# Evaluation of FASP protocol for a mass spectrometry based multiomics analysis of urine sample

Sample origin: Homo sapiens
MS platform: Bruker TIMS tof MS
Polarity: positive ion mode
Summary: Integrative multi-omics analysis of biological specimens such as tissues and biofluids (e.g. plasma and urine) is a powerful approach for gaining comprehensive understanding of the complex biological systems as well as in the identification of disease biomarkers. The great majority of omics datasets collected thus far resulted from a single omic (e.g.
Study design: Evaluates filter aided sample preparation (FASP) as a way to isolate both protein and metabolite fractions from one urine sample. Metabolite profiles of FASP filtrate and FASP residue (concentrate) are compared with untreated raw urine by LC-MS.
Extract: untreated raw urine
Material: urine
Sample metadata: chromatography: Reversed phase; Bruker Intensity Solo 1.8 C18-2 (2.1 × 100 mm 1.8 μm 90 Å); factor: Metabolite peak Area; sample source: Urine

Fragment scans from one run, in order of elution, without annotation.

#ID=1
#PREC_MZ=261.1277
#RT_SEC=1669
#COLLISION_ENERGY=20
# Mass	intensity
42.0327	100
97.9668	16
101.9184	16
104.9877	16
132.9027	25
144.8767	16
162.0608	16
241.9340	16
END

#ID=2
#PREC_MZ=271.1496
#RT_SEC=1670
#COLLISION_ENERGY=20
# Mass	intensity
61.0383	100
86.9587	11
99.8928	11
166.8335	11
223.9409	51
227.9346	40
229.1556	25
241.1767	11
242.2372	11
254.2449	93
END

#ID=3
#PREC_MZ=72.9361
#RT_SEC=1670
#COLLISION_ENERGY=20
# Mass	intensity
43.8857	22
44.3911	22
46.1337	22
50.0524	22
55.9331	100
70.7273	22
END

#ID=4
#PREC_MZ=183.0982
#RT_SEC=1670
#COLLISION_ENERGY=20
# Mass	intensity
116.9269	90
118.1572	90
138.8843	100
162.1889	90
167.8297	90
180.2310	90
END

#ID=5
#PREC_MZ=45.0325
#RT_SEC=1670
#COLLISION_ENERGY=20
# Mass	intensity
42.1029	100
END

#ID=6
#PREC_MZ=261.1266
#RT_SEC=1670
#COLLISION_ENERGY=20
# Mass	intensity
60.9869	100
72.9357	37
121.9635	66
122.9494	54
123.0974	13
127.0098	13
165.8726	13
177.9552	49
181.9946	45
234.1021	13
258.0273	13
END

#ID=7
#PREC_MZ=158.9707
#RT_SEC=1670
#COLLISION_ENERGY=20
# Mass	intensity
56.9417	100
59.9235	9
70.9572	41
72.9357	83
97.0016	9
113.9179	9
END

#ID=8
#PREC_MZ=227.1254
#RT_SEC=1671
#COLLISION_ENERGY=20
# Mass	intensity
124.9107	100
165.0841	100
176.9000	100
END

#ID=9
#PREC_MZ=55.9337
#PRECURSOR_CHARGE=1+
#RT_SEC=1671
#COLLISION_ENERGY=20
# Mass	intensity
47.0024	100
47.6251	100
52.2647	100
END

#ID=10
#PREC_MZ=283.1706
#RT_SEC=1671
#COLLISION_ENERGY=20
# Mass	intensity
41.6412	6
43.0545	39
45.0324	100
54.0476	6
55.0540	34
56.8706	6
57.0696	26
67.0232	6
93.1641	6
99.6338	6
109.5224	6
111.0790	8
126.5002	6
134.6020	6
135.9566	6
146.2401	6
162.2269	6
176.6534	6
211.9694	6
224.0898	27
END

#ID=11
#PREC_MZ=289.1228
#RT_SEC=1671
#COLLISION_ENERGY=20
# Mass	intensity
62.9275	68
64.0737	16
114.9401	16
233.0451	16
247.0581	68
248.8275	16
268.8766	16
289.1249	100
END

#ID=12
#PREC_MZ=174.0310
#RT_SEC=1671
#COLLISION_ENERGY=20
# Mass	intensity
62.1459	100
93.6670	100
109.5191	100
119.5107	100
135.1679	100
137.4949	100
146.6319	100
END

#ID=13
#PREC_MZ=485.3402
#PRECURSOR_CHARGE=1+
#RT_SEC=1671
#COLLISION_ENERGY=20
# Mass	intensity
45.0345	89
57.0761	52
104.9748	20
133.0945	75
133.1037	98
146.9785	20
214.1719	20
247.2010	59
247.9209	20
259.9674	20
261.2432	86
353.6761	20
359.1983	55
395.0020	20
397.0440	100
END

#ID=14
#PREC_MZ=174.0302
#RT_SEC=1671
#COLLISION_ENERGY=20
# Mass	intensity
41.8199	100
59.0000	100
72.4320	100
87.2081	100
130.8790	100
140.7800	100
164.4345	100
END

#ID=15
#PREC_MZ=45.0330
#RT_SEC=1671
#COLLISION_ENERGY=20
# Mass	intensity
41.7386	100
END

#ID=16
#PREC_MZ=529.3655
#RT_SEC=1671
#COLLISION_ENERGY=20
# Mass	intensity
138.0077	21
188.1184	21
329.6538	21
351.7987	21
353.9958	77
354.0930	26
362.3448	21
411.8302	21
424.3836	100
518.3301	21
END

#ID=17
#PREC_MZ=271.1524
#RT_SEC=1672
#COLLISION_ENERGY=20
# Mass	intensity
55.0531	100
55.9341	100
77.0376	17
83.0205	87
101.0444	17
107.1210	17
150.1297	17
179.9083	17
231.0031	33
END

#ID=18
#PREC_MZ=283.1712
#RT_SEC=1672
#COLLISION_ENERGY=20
# Mass	intensity
43.1021	5
45.0334	100
57.0687	68
65.0613	5
69.2232	5
71.2284	8
73.0272	23
92.6445	5
126.2740	5
128.6589	5
152.2478	5
153.0303	5
167.6424	5
168.0741	5
183.9062	5
189.3102	5
203.1995	5
246.2408	27
279.9571	5
END

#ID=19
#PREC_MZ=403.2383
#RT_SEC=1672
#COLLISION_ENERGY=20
# Mass	intensity
48.9532	19
60.0501	19
79.9337	19
116.9441	42
231.8231	19
272.8399	81
312.2650	19
350.9443	19
383.3225	19
403.2356	100
END

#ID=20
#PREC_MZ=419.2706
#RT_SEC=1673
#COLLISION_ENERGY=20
# Mass	intensity
100.9433	11
176.1357	11
184.9756	11
230.1939	11
231.2061	11
245.9036	56
333.9942	11
335.2339	47
409.7341	11
419.2705	100
END

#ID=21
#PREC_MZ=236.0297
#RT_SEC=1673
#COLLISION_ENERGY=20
# Mass	intensity
49.0787	12
69.0142	12
100.9669	100
113.0184	52
118.0342	12
206.9289	12
214.9639	12
END

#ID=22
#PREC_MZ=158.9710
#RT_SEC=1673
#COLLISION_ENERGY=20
# Mass	intensity
56.9407	53
57.0011	21
88.0349	21
115.0211	100
121.8902	21
144.1040	21
149.9545	21
END

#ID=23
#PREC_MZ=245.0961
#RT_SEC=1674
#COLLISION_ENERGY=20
# Mass	intensity
45.9502	13
56.9642	71
71.0835	100
105.0678	91
126.1610	13
199.8993	13
216.1315	13
END

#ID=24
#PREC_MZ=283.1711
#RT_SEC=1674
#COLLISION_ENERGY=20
# Mass	intensity
43.0538	76
45.0328	13
56.0558	48
89.0587	100
92.4872	12
104.1247	12
106.7277	12
135.0546	12
145.5263	12
154.3866	12
184.1687	48
216.5938	12
217.9979	12
234.5110	13
238.8392	12
247.6043	12
END

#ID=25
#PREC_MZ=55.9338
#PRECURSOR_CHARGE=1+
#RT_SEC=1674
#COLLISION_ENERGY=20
# Mass	intensity
41.0711	35
44.8636	35
53.9968	35
55.9332	100
END

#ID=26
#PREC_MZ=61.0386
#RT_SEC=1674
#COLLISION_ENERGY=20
# Mass	intensity
60.9845	100
END

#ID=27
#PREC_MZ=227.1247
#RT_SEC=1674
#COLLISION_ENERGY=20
# Mass	intensity
42.5611	15
45.0351	100
65.5668	15
67.3839	15
107.5150	15
129.4409	15
212.8903	15
218.4436	15
223.9791	15
END

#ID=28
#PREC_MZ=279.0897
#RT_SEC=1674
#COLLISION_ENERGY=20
# Mass	intensity
55.9383	30
56.9336	34
56.9403	80
70.9585	50
116.9219	57
117.9350	43
126.9404	51
130.9726	86
151.9841	12
152.0616	43
153.9545	100
158.9702	49
169.1149	12
176.9797	63
177.9846	64
178.0097	12
180.8033	12
193.9182	12
202.9984	50
207.8886	12
236.9946	41
END

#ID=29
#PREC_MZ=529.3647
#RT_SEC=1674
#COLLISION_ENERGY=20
# Mass	intensity
45.0341	77
71.0875	100
122.8813	17
125.1567	17
150.0815	17
165.0916	72
175.0944	66
176.1858	17
282.8256	17
291.2366	66
302.3246	17
314.6972	17
328.2285	17
333.9361	51
347.9914	17
362.2102	17
434.4993	17
442.3179	47
512.4142	17
END

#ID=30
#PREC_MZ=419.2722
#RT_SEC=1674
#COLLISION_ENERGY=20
# Mass	intensity
61.0380	17
141.0562	4
263.7672	4
317.3628	4
381.0610	4
399.1078	4
403.1434	4
406.7807	4
419.2680	100
END

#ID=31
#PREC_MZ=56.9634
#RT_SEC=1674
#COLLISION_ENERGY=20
# Mass	intensity
56.3184	100
END

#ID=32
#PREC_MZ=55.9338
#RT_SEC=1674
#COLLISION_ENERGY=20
# Mass	intensity
41.7528	13
47.8151	13
49.6595	13
50.6591	13
55.9340	100
END

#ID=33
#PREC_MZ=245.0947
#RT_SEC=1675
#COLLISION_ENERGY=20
# Mass	intensity
60.0891	19
60.9891	19
138.1222	19
150.9336	100
END

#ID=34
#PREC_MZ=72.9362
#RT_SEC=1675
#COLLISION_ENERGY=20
# Mass	intensity
48.7423	13
55.9327	87
63.2164	65
63.3186	13
70.6850	13
72.9339	100
END

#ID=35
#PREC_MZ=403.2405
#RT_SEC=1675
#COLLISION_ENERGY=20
# Mass	intensity
57.0689	40
108.0731	9
122.9615	9
145.8830	9
156.9358	9
276.7633	37
294.1817	9
316.1990	9
364.8413	9
403.2402	100
END

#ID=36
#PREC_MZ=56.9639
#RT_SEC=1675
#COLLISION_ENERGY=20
# Mass	intensity
41.8107	100
END

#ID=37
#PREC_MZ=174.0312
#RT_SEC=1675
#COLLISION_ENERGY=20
# Mass	intensity
49.9168	18
55.9442	100
63.0126	88
81.0703	18
115.1559	18
141.9929	18
END

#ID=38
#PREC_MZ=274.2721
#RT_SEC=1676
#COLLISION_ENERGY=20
# Mass	intensity
42.9670	12
71.0846	53
83.0780	12
125.9122	12
142.8238	12
150.0045	12
175.8396	12
196.8956	60
215.9379	31
245.1816	12
247.3076	12
251.7567	12
274.2690	100
END

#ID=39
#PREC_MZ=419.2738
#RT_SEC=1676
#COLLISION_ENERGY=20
# Mass	intensity
58.0513	5
88.0084	5
157.1643	5
167.1788	5
189.0983	5
237.1464	9
275.2487	5
299.9735	5
320.8780	5
331.7346	5
419.2719	100
END

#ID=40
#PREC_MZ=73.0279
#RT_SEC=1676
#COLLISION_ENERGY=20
# Mass	intensity
49.1789	100
53.5830	100
63.1985	100
63.5113	100
66.6120	100
66.6839	100
END
